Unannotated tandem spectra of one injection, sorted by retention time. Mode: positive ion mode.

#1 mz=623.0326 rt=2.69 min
331.9523:118 393.9699:221 413.9755:132 455.9888:162 475.9915:231 477.9870:381 540.0063:999 541.0086:125 558.0158:302 623.0314:915

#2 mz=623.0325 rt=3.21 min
393.9725:268 413.9771:173 415.9676:125 455.9866:202 475.9915:220 477.9878:361 540.0062:999 541.0140:123 558.0137:364 623.0316:959

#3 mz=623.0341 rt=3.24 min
393.9673:266 413.9787:196 415.9700:150 455.9849:179 475.9906:221 477.9892:415 540.0060:999 541.0107:141 558.0164:337 623.0337:914

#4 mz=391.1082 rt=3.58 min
109.0724:80 149.0258:177 151.0724:84 182.0487:88 196.0686:167 197.0804:999 217.0860:90 219.0938:71 233.1128:144 277.0328:289

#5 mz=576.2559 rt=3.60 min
136.0752:60 161.1423:66 197.1320:50 271.1523:67 276.1744:70 293.2117:51 404.1331:59 528.2246:60 574.3574:67 576.2595:999

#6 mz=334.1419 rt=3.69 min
213.1038:187 226.0742:367 227.0785:94 227.1184:92 229.0986:136 240.0896:141 241.0966:999 242.1007:141 255.1126:253 283.1069:350

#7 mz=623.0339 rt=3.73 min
331.9550:142 393.9699:256 413.9759:156 455.9892:222 475.9921:234 477.9874:369 540.0071:999 541.0090:131 558.0158:303 623.0323:979

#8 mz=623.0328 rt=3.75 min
331.9515:138 393.9707:216 413.9766:150 455.9863:230 475.9937:247 477.9881:425 540.0048:999 541.0090:136 558.0168:361 623.0317:914

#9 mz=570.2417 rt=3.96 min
148.0072:21 427.2170:23 460.2452:15 516.2034:22 534.2154:31 535.2153:17 552.2234:52 554.2211:14 554.2625:18 570.2395:999

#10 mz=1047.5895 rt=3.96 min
335.2391:426 460.2492:999 461.2542:316 462.2673:274 478.2605:702 496.2745:646 497.2733:201 514.2795:663 532.2928:899 533.2920:269

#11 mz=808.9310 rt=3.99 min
335.2328:299 460.2534:436 478.2639:555 479.2650:215 496.2666:457 514.2835:398 532.2879:420 536.2635:266 554.2739:999 576.2648:231

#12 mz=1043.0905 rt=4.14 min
462.2658:242 480.2764:318 498.2873:355 499.2908:116 516.2979:999 517.3019:319 538.2803:945 539.2839:292 1031.5964:307 1032.6017:167

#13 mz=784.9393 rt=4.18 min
337.2493:162 462.2649:721 463.2701:201 480.2771:338 481.2802:142 498.2878:209 516.2978:274 520.2679:221 538.2806:999 539.2822:310

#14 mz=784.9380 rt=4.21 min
337.2509:173 462.2657:678 463.2670:198 480.2767:440 481.2793:114 498.2892:247 516.2983:324 520.2697:331 538.2802:999 539.2851:301

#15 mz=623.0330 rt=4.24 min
331.9535:134 393.9694:221 413.9759:155 415.9723:127 455.9881:208 475.9939:255 477.9886:393 540.0051:999 558.0183:354 623.0320:915

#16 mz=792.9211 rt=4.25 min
337.2503:212 462.2652:999 463.2704:310 480.2749:466 481.2789:133 498.2905:352 516.2961:407 517.2998:105 538.2748:179 560.2640:117

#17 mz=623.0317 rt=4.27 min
331.9535:116 393.9697:204 413.9762:146 415.9726:153 455.9852:197 475.9918:240 477.9886:411 540.0051:968 558.0164:346 623.0311:999

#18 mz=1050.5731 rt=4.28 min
462.2659:242 463.2691:93 480.2748:224 498.2883:225 516.2966:609 517.3015:181 520.2708:94 538.2797:999 539.2831:180 1031.5923:115

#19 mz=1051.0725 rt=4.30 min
462.2660:233 463.2716:108 480.2781:219 498.2848:231 516.3007:565 517.3051:174 520.2704:117 538.2814:999 539.2825:222 1031.5944:127

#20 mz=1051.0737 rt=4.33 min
462.2655:220 480.2778:233 498.2865:189 499.2925:94 516.2966:560 517.2980:191 520.2671:97 538.2794:999 539.2847:234 1031.5923:136

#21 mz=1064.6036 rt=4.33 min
337.2534:191 462.2660:999 463.2688:316 480.2765:731 481.2796:205 498.2885:580 499.2868:163 516.3001:820 517.3076:176 538.2802:154

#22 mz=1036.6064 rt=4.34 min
462.2657:999 463.2695:786 464.2666:342 480.2760:695 481.2794:598 498.2873:505 499.2903:432 516.2974:788 517.3004:693 518.2994:315

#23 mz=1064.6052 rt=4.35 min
337.2510:158 462.2662:999 463.2692:258 480.2762:569 481.2828:166 498.2907:413 499.2845:123 516.2977:691 517.3000:211 538.2831:126

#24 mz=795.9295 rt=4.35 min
337.2493:274 462.2664:999 463.2652:261 480.2785:435 481.2841:164 498.2861:325 516.2972:357 520.2709:165 538.2807:462 560.2657:389

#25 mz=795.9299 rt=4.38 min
337.2518:253 462.2661:999 463.2679:335 480.2781:657 498.2805:316 516.2986:406 520.2700:268 538.2828:692 539.2719:199 560.2617:621

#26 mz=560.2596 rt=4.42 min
179.1430:29 227.1760:33 245.0638:34 295.2451:49 337.2518:48 506.2113:34 524.2286:59 557.2334:30 558.2397:60 560.2642:999

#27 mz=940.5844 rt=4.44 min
337.2520:219 462.2657:999 463.2699:303 464.2677:78 480.2766:584 481.2767:180 498.2864:375 499.2901:92 516.2980:470 517.3010:148

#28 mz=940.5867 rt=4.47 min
337.2512:185 462.2671:999 463.2699:293 464.2726:86 480.2766:655 481.2815:216 498.2870:460 499.2932:132 516.2994:493 517.3040:136

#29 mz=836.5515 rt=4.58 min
429.2586:999 430.2875:709 431.2897:166

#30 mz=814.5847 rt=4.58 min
337.2499:273 353.2456:394 354.2740:999 355.2740:297 371.2435:196 371.2656:191 372.2883:688 373.2812:145 390.2997:182 408.3107:263

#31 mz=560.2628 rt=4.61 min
107.0920:49 171.1215:53 251.1853:51 253.1960:72 255.2106:73 281.2328:52 411.3289:183 429.3329:95 524.2345:55 560.2613:999

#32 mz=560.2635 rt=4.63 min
145.1034:55 147.1227:60 253.1904:60 255.2131:63 375.3010:64 393.3103:71 411.3276:236 429.2464:56 429.3333:145 560.2657:999

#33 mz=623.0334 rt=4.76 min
331.9533:149 393.9704:245 413.9770:158 415.9726:121 455.9869:170 475.9934:202 477.9904:402 540.0062:999 558.0177:368 623.0345:959

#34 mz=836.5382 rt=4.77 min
353.2460:73 354.2520:50 429.2597:999 430.2632:267 431.2746:55 447.1886:57 447.2706:793 448.2762:196 449.2806:39 836.5344:80

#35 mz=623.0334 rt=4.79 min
393.9691:215 413.9771:150 415.9724:149 455.9875:177 475.9902:174 477.9886:313 540.0062:999 541.0092:122 558.0203:302 623.0342:900

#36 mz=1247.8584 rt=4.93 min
373.2716:63 426.3215:36 431.2751:999 432.2789:267 433.2823:43 449.2856:75 818.5886:32 839.5646:484 840.5683:270 841.5695:67

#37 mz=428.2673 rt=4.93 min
199.1498:56 213.1659:55 245.1525:63 261.1811:35 337.2535:77 355.2604:999 356.2657:293 357.2666:59 373.2699:115 374.2759:35

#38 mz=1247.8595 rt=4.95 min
373.2721:77 426.3220:78 427.3226:47 431.2756:999 432.2794:271 433.2824:43 449.2860:70 839.5674:471 840.5696:253 841.5740:65

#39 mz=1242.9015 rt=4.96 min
355.2620:206 373.2724:803 374.2762:216 391.2832:116 426.3207:791 427.3211:238 431.2758:999 817.5860:455 818.5883:263 839.5696:417

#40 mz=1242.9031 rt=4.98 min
355.2613:258 373.2739:669 374.2699:147 391.2861:154 426.3191:526 427.3224:156 431.2743:999 817.5818:329 818.5884:133 839.5619:347

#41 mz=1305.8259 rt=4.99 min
431.2739:151 489.2368:999 489.3144:499 490.2386:227 491.2321:411 861.5455:305 862.5393:160 897.5460:241 897.5973:219 898.5348:150

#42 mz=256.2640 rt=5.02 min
102.0921:51 105.0728:107 143.0545:50 145.1011:41 151.1469:43 174.9697:40 175.0284:42 175.1044:40 212.2340:61 256.2657:999

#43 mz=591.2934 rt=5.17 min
142.9372:222 148.0051:329 471.3344:92 518.3549:70 519.3190:109 534.2043:80 540.3152:133 554.2490:66 558.3224:86 591.2935:999

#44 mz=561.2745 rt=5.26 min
135.1122:43 140.0657:35 142.9052:47 142.9402:571 144.9349:95 160.9534:40 395.3266:35 487.2737:41 559.2740:79 561.2781:999

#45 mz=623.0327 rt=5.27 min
393.9693:253 413.9767:173 415.9724:153 455.9865:240 475.9915:248 477.9891:419 540.0056:999 541.0120:126 558.0174:312 623.0324:933

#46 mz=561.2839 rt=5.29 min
142.9407:541 168.0770:23 201.1741:24 252.0243:24 423.3144:25 441.3311:25 489.2998:25 525.3149:28 559.2617:70 561.2805:999

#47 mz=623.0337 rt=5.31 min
331.9536:105 393.9661:185 413.9740:134 415.9707:135 455.9895:189 475.9944:233 477.9881:408 540.0062:999 558.0172:259 623.0323:867

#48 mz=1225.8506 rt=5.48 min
431.2783:60 443.2803:36 445.2899:999 446.2954:328 447.2992:48 463.2948:43 464.3010:30 803.5433:35 835.5722:149 836.5784:72

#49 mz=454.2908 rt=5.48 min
355.2722:48 413.2626:396 414.2649:83 431.1748:49 431.2744:999 432.2751:282 433.2868:59 454.2881:82

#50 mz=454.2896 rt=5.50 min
355.2672:59 413.2651:379 414.2331:49 414.2671:106 431.1980:39 431.2741:999 432.2838:257 433.2719:71 434.3040:39 454.2944:75

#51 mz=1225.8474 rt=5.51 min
431.2667:63 445.1952:132 445.2919:999 446.2953:255 447.3043:66 463.2978:51 464.3112:48 803.5425:71 835.5750:171 836.5812:85

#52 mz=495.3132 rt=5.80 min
107.0913:81 124.9999:94 133.0992:61 147.1185:127 161.1380:117 184.0748:999 199.1557:59 202.1722:63 255.1996:72 397.3242:72

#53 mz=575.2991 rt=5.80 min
142.9101:55 142.9404:317 173.1329:38 253.9982:40 453.2453:35 539.3341:75 575.2993:999

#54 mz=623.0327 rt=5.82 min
331.9522:168 393.9667:347 413.9758:179 415.9729:178 455.9879:278 475.9945:263 477.9868:463 540.0074:999 558.0183:375 623.0314:991

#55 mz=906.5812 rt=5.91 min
208.0641:112 337.2513:364 462.2663:999 463.2716:283 464.2673:86 480.2773:403 481.2817:115 498.2571:200 498.2892:259 499.2945:84

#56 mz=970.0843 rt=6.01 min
299.2389:44 348.9398:41 349.0590:999 350.0609:238 367.0766:72 462.2724:43 597.2269:41 643.9578:131 644.0164:441 645.0240:51

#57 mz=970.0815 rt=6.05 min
324.9897:36 348.9309:40 349.0564:999 350.0633:231 367.0584:36 480.8435:36 560.2515:63 643.9275:40 644.0082:428 645.0128:44

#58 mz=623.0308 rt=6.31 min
393.9708:204 413.9696:170 415.9682:107 455.9824:155 475.9920:200 477.9889:375 540.0048:999 541.0074:126 558.0170:279 623.0334:896

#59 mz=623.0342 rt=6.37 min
331.9527:132 393.9714:288 413.9785:180 415.9773:190 455.9838:251 475.9901:280 477.9904:448 540.0063:999 558.0153:330 623.0312:967

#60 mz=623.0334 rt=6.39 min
331.9533:132 393.9702:277 413.9767:167 415.9688:161 455.9896:182 475.9920:209 477.9884:422 540.0051:999 558.0153:362 623.0325:923

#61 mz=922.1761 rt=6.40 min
135.0070:44 204.0887:36 231.9909:32 301.0738:57 301.1389:999 302.1442:197 319.1379:37 546.3551:60 560.2651:37 644.0136:83

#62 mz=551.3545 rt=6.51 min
184.0714:51 185.0841:40 195.0004:71 208.0031:89 341.3046:165 342.3165:48 461.2625:100 463.2715:37 548.2931:46 551.3470:999

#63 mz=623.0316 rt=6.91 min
331.9578:161 393.9651:238 413.9789:160 455.9868:243 475.9950:257 477.9899:509 540.0054:999 541.0051:186 558.0208:325 623.0287:933

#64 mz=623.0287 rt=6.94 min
331.9566:150 351.9599:125 393.9694:222 413.9775:190 455.9870:157 475.9940:209 477.9859:441 540.0064:999 558.0189:331 623.0348:897

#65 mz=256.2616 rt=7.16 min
102.0849:140 256.2616:999

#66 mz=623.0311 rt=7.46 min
331.9565:164 393.9714:258 413.9792:135 415.9713:138 455.9870:197 475.9928:283 477.9864:530 540.0078:967 558.0201:366 623.0353:999

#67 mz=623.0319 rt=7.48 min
331.9531:140 393.9707:199 413.9747:164 415.9724:194 455.9850:191 475.9929:233 477.9897:317 540.0061:999 558.0208:269 623.0327:803

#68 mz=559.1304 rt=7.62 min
158.9695:49 173.0832:38 216.9232:35 218.1174:35 224.0457:40 225.0560:40 286.9961:46 341.2530:36 371.1075:39 559.1280:999

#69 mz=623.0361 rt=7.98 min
331.9532:143 393.9683:222 413.9780:136 415.9740:148 455.9790:178 475.9933:274 477.9928:417 540.0068:999 558.0116:320 623.0345:734

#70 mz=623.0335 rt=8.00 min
393.9692:307 413.9787:150 415.9720:198 455.9884:269 475.9955:309 477.9916:376 540.0052:999 541.0123:159 558.0165:418 623.0346:866

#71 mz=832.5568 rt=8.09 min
104.1111:93 135.0026:73 146.9882:106 184.0748:999 185.0557:66 185.0807:125 200.9567:109 649.5248:146 773.5136:78 774.4975:80

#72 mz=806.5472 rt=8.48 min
146.9821:155 158.9630:69 184.0742:999 200.9473:75 226.9535:58 623.4949:39 738.5403:214 740.5537:40 749.5064:66 751.5089:46

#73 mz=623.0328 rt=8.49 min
331.9532:129 393.9716:269 413.9782:158 455.9804:221 475.9921:213 477.9887:421 540.0026:999 541.0067:132 558.0184:327 623.0331:947

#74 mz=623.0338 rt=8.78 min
216.9177:137 226.9528:166 393.9669:188 413.9699:142 455.9799:147 475.9944:178 477.9907:380 540.0075:999 558.0157:324 623.0321:817

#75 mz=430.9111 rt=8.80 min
149.0950:201 158.9670:519 162.0602:155 163.1141:261 165.0925:999 166.1028:130 177.0940:357 191.1102:291 205.1247:255 226.9523:298

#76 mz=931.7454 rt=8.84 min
200.9492:121 226.9527:288 270.9654:102 294.9401:124 430.9050:96 469.3688:136 485.2599:103 485.3615:999 486.2871:85 486.3660:334

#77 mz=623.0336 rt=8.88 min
216.9244:152 226.9542:228 351.9583:128 393.9676:286 415.9549:139 455.9843:151 475.9861:151 477.9902:311 540.0046:999 558.0131:216

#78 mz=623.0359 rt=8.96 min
216.9225:227 226.9525:206 393.9712:268 413.9776:206 415.9664:311 475.9987:232 477.9886:499 540.0049:979 558.0183:366 623.0325:999

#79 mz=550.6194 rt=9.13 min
144.0148:547 162.0532:547 167.0544:510 184.8878:999 200.9590:518 213.0081:533 298.3529:644

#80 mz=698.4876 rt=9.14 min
158.9688:78 190.9267:67 200.9492:290 216.9249:108 218.9088:72 226.9504:999 242.8535:63 294.9363:153 336.9233:67 362.9182:70

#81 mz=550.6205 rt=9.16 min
158.9620:49 208.9484:47 216.9305:66 226.9501:49 284.8243:51 296.3243:59 297.3373:87 298.3569:55 548.3486:47 550.6271:999

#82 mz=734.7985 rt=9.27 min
132.9840:88 158.9629:262 200.9477:223 216.9277:109 226.9521:999 270.9730:93 294.9428:112 324.8972:128 326.8836:69 362.9153:97

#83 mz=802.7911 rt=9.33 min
158.9657:170 200.9541:265 226.9517:999 227.9538:117 270.9766:107 294.9242:81 362.9069:98 430.8666:96 734.6610:92 735.6743:111

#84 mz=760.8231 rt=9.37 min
158.9635:259 184.0744:348 200.9581:284 216.9258:539 218.9211:299 226.9531:999 270.9779:88 294.9354:129 352.8973:277 362.9288:192

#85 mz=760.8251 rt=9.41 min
135.0054:81 158.9653:235 184.0753:180 216.9189:665 218.9206:144 226.9506:999 352.8890:205 354.9005:123 362.9239:146 430.9196:87

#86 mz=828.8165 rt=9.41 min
158.9683:140 216.9224:516 218.9221:125 226.9495:999 270.9810:125 284.9040:119 352.8912:281 362.9265:285 420.8803:130 430.9049:121

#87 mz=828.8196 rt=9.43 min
135.0117:81 158.9673:267 200.9557:129 216.9235:500 226.9536:999 294.9373:117 352.8036:71 352.9005:190 354.8926:91 420.8834:227

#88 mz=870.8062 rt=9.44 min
158.9665:177 200.9514:170 216.9235:112 226.9522:999 270.9826:88 294.9389:79 336.9255:149 362.9286:180 464.8954:70 734.6591:101

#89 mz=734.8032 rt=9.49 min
135.0042:121 158.9671:214 200.9527:242 216.9241:57 226.9528:999 256.9608:51 294.9330:81 362.9249:64 430.9203:67 691.4985:55

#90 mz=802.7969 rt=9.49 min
135.0089:76 158.9645:267 200.9506:271 218.9234:90 226.9536:999 270.9820:126 294.9313:93 324.8881:74 336.9150:83 362.9148:97

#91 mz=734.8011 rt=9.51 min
135.0065:112 158.9285:66 158.9666:360 200.9526:182 216.9164:74 226.9531:999 260.9519:76 270.9796:135 326.9062:86 362.9269:88

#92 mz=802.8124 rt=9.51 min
158.9660:258 200.9488:234 216.9214:74 226.9516:999 270.9798:118 294.9370:66 336.9197:58 362.8947:79 362.9266:159 394.8920:58

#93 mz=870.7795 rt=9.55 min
158.9647:252 200.9546:156 216.9186:94 226.9520:999 270.9399:69 294.9384:158 336.9224:145 362.9233:140 430.9068:147 735.6589:67

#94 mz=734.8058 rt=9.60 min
135.0061:139 148.9357:47 158.9668:308 200.9494:232 216.9241:86 226.9519:999 227.9449:59 270.9724:76 294.9383:136 362.9169:75

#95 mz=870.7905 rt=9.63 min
158.9673:162 200.9551:283 216.9165:80 226.9527:999 270.9778:183 294.9419:174 336.9322:122 362.9233:422 392.8897:78 430.9146:178

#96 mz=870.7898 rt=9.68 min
135.0033:129 158.9642:83 200.9542:246 226.8978:83 226.9530:999 270.9803:85 294.9408:94 362.9259:152 394.8885:81 430.9130:186

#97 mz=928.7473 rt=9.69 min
158.9657:195 200.9563:230 216.9207:286 226.9531:999 270.9814:345 294.9405:174 352.8955:252 362.9261:173 420.8720:404 430.9105:280

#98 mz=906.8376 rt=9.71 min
158.9653:237 200.9244:53 216.9262:73 218.9134:54 226.9518:999 294.9369:148 362.9200:294 430.9132:287 498.8984:78 566.8486:41

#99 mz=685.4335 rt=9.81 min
226.9542:5 685.4329:999

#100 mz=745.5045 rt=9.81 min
135.0063:185 184.0687:90 200.9524:999 216.9256:118 226.9529:297 270.9789:245 336.9199:290 406.9533:118 685.4349:198 686.4487:138

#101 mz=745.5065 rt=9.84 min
135.0037:135 158.9700:232 200.9548:999 216.9279:150 226.9498:244 270.9706:316 336.9240:420 404.9228:139 408.9553:106 685.4221:121

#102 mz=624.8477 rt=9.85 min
158.9640:207 200.9523:84 216.9216:271 218.9218:87 226.9479:403 393.9728:70 540.0009:149 621.9313:84 622.0295:999 623.0277:157

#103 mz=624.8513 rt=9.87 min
158.9655:206 216.9239:234 218.9267:81 226.9514:420 475.9919:70 477.9779:66 540.0048:148 558.0140:94 622.0284:999 623.0344:256

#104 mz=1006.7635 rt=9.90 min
158.9672:111 200.9544:227 216.9181:179 226.9505:999 294.9370:209 336.9307:200 362.9308:332 430.9102:309 460.8732:94 498.8719:105

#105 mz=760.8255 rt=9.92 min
135.0022:80 158.9666:183 200.9498:134 216.9215:331 218.9151:219 226.9505:999 294.9425:123 352.8850:124 354.8983:97 362.9232:79

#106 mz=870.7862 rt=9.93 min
158.9635:194 200.9488:143 226.9516:999 270.9753:106 294.9323:125 326.8935:112 336.9260:94 352.8941:97 362.9106:144 430.9034:128

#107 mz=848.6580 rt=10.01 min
135.0088:99 200.9559:401 216.9205:203 226.9494:352 244.9767:75 270.9825:104 312.9507:74 338.9625:88 437.8849:78 848.6627:999

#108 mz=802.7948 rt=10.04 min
135.0054:55 158.9661:113 200.9466:99 226.9133:75 226.9520:999 270.9760:60 294.9337:69 328.8918:58 362.9311:190 392.8702:71

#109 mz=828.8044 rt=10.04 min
135.0055:174 158.9597:148 216.9236:351 218.9268:133 226.9510:999 264.2633:136 270.9791:163 294.9369:126 352.8925:201 420.8795:247

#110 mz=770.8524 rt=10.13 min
158.9664:194 216.9254:30 226.9119:61 226.9514:999 227.9528:57 228.9582:35 294.9399:63 362.9253:182 430.9081:53

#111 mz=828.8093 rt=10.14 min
158.9648:141 216.9228:492 226.9496:999 270.9761:105 284.9109:88 294.8943:87 294.9324:133 352.8986:183 362.9214:92 420.8769:226

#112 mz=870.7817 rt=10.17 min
158.9676:179 200.9538:126 216.9172:99 226.9501:999 270.9742:153 294.9373:111 336.8902:58 362.9234:268 394.8835:61 430.9128:258

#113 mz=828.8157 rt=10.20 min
158.9692:404 200.9495:141 216.9231:543 218.9192:332 226.9495:999 270.9810:80 294.9392:249 352.8914:196 354.8898:101 362.9103:125

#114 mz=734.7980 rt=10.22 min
158.9651:383 200.9491:169 226.9526:999 228.9611:58 268.9438:70 270.9783:106 294.9310:94 324.8913:59 362.9260:154 392.8746:54

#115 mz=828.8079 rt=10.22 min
158.9673:147 200.9503:136 216.9236:470 218.9225:143 226.9507:999 270.9756:145 352.8907:328 362.9320:109 420.8618:111 430.9092:140

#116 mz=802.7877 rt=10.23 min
135.0079:68 158.9621:150 200.9467:118 216.9167:48 226.9519:999 256.9192:53 270.9826:50 294.9286:84 362.9176:88 447.9278:59

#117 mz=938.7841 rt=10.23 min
158.9673:218 200.9566:192 226.9001:114 226.9512:999 270.9748:151 294.9385:163 362.9326:581 392.8745:95 430.9069:118 530.8630:111

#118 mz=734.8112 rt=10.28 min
135.0058:121 158.9653:267 200.9513:92 226.9514:999 270.9811:77 274.9235:47 294.9378:116 324.8976:55 362.9253:103 667.5153:65

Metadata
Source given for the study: animalia
Acquired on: maXis
Preparation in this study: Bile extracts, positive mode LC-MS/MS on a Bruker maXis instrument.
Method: positive mode LC-MS/MS, maXis
Material: bile
Project: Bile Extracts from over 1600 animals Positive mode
